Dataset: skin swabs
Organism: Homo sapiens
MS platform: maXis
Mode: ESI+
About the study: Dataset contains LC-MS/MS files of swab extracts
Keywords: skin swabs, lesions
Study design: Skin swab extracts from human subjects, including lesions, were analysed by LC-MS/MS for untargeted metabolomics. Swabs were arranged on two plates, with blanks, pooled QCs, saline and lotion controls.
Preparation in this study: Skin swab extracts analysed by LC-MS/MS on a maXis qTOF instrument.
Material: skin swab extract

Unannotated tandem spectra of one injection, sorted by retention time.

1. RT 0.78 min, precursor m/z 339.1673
116.0691 : 9%
158.0977 : 5%
175.1181 : 100%
176.1214 : 11%
339.1654 : 38%

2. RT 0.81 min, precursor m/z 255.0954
96.0824 : 8%
103.0370 : 10%
132.9061 : 8%
177.1085 : 9%
195.9171 : 8%
198.1153 : 10%
210.0777 : 9%
213.9192 : 11%
235.1042 : 11%
255.0952 : 100%

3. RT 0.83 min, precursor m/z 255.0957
118.0544 : 4%
132.0186 : 5%
185.1529 : 5%
193.0843 : 4%
195.1071 : 3%
205.9734 : 2%
239.1434 : 10%
242.1976 : 1%
255.0946 : 100%

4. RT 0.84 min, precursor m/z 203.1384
132.1053 : 100%
158.1185 : 57%
160.9570 : 28%
170.1164 : 40%
172.0993 : 27%
174.1072 : 45%
181.0980 : 39%
184.1023 : 49%
186.9589 : 45%
188.9479 : 23%

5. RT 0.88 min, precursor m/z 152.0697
110.0648 : 14%
135.0995 : 8%
152.0684 : 100%

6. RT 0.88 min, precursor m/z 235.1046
101.0812 : 6%
113.9606 : 6%
130.0237 : 5%
141.0681 : 7%
142.0644 : 7%
170.1168 : 8%
176.9415 : 6%
191.0746 : 6%
233.1055 : 12%
235.1010 : 100%

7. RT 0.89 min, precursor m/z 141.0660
79.0513 : 7%
97.0627 : 10%
97.9676 : 11%
131.9757 : 8%
141.0651 : 100%

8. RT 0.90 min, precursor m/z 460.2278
199.9923 : 10%
206.1379 : 17%
228.1181 : 75%
229.1264 : 24%
253.1068 : 27%
255.0955 : 100%
256.0921 : 10%
269.1516 : 13%
293.0636 : 15%
360.1370 : 11%

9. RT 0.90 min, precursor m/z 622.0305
179.0913 : 7%
248.9132 : 9%
255.0928 : 8%
300.0544 : 6%
321.1320 : 6%
395.9670 : 8%
475.9894 : 11%
478.9719 : 6%
541.0127 : 7%
622.0275 : 100%

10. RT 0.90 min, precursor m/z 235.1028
124.0783 : 100%
138.9511 : 52%
187.9942 : 96%

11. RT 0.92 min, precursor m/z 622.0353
228.9239 : 11%
229.9182 : 18%
274.9389 : 10%
288.9434 : 10%
316.9529 : 12%
353.9885 : 12%
358.1231 : 10%
380.0044 : 10%
415.9730 : 13%
622.0270 : 100%

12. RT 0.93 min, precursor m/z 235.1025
142.0862 : 9%
145.0473 : 7%
148.0339 : 8%
187.1433 : 9%
194.1364 : 9%
211.9273 : 7%
235.1035 : 100%

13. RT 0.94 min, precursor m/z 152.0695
109.0632 : 10%
110.0575 : 23%
113.9603 : 3%
121.0226 : 15%
152.0679 : 100%

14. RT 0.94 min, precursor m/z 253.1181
135.1135 : 21%
170.1204 : 25%
188.1273 : 28%
205.0945 : 35%
206.1381 : 79%
207.1475 : 26%
209.0997 : 42%
225.0421 : 20%
237.1190 : 16%
253.1200 : 100%

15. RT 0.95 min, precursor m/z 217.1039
171.1084 : 23%
188.0660 : 15%
217.1003 : 100%

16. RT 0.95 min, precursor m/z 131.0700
111.9698 : 30%
112.0707 : 24%
113.0573 : 45%
131.0679 : 100%

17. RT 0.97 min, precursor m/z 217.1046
199.1729 : 35%
201.1075 : 13%
217.1045 : 100%

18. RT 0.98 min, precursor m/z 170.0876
93.0690 : 4%
105.0294 : 6%
107.0473 : 11%
135.0470 : 6%
137.0564 : 8%
152.0365 : 7%
153.0719 : 5%
165.0518 : 100%
166.0582 : 17%

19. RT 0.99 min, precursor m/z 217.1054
173.1082 : 11%
217.1050 : 100%

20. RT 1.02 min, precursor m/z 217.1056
107.0588 : 3%
143.0356 : 3%
155.0303 : 3%
157.0840 : 4%
170.0816 : 4%
173.0758 : 3%
175.1235 : 3%
182.0595 : 4%
200.1028 : 2%
217.1033 : 100%

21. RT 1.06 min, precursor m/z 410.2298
188.0690 : 25%
205.0943 : 41%
206.1379 : 100%
207.1450 : 8%
207.1628 : 7%
208.1387 : 9%
208.7534 : 8%
209.1502 : 8%
228.1267 : 8%
277.0654 : 9%

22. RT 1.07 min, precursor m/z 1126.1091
188.0713 : 84%
188.1012 : 9%
205.0976 : 100%
206.1497 : 8%
207.0965 : 16%
249.0532 : 10%
339.1567 : 13%
922.0031 : 33%
922.0394 : 28%
923.0171 : 12%

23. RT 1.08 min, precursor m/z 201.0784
97.0751 : 15%
98.0593 : 42%
99.0671 : 12%
104.0273 : 16%
201.0796 : 100%

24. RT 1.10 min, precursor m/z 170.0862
109.0598 : 5%
116.0722 : 6%
130.0968 : 5%
132.0055 : 6%
137.0597 : 8%
158.0913 : 6%
165.0533 : 100%
166.0588 : 15%

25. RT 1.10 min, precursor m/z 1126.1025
146.0580 : 5%
188.0686 : 48%
189.0778 : 11%
205.0963 : 100%
206.1033 : 6%
208.0944 : 14%
339.1648 : 8%
728.7629 : 5%
922.0021 : 49%
923.0114 : 13%

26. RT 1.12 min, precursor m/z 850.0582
175.1147 : 12%
218.9784 : 10%
236.9598 : 10%
299.9456 : 15%
470.9650 : 11%
544.9022 : 16%
604.9889 : 13%
675.9978 : 12%
808.0034 : 100%
809.0121 : 32%

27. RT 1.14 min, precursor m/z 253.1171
85.1035 : 21%
109.0976 : 17%
120.0793 : 12%
140.0684 : 34%
166.0823 : 19%
188.1022 : 19%
206.1395 : 15%
207.1070 : 33%
253.1183 : 100%

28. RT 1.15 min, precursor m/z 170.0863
116.0680 : 8%
135.0398 : 5%
158.0951 : 8%
165.0549 : 100%
166.0594 : 9%

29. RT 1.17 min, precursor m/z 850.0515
227.9243 : 14%
228.1305 : 16%
236.9635 : 28%
329.0528 : 18%
391.9254 : 15%
451.9504 : 17%
465.8855 : 17%
730.9865 : 15%
807.9951 : 100%
809.0009 : 18%

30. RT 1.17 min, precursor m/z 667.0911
205.0964 : 19%
291.9362 : 12%
310.9260 : 10%
317.9174 : 10%
378.1497 : 11%
436.0504 : 11%
481.8116 : 10%
523.1878 : 12%
622.0286 : 100%
623.0331 : 12%
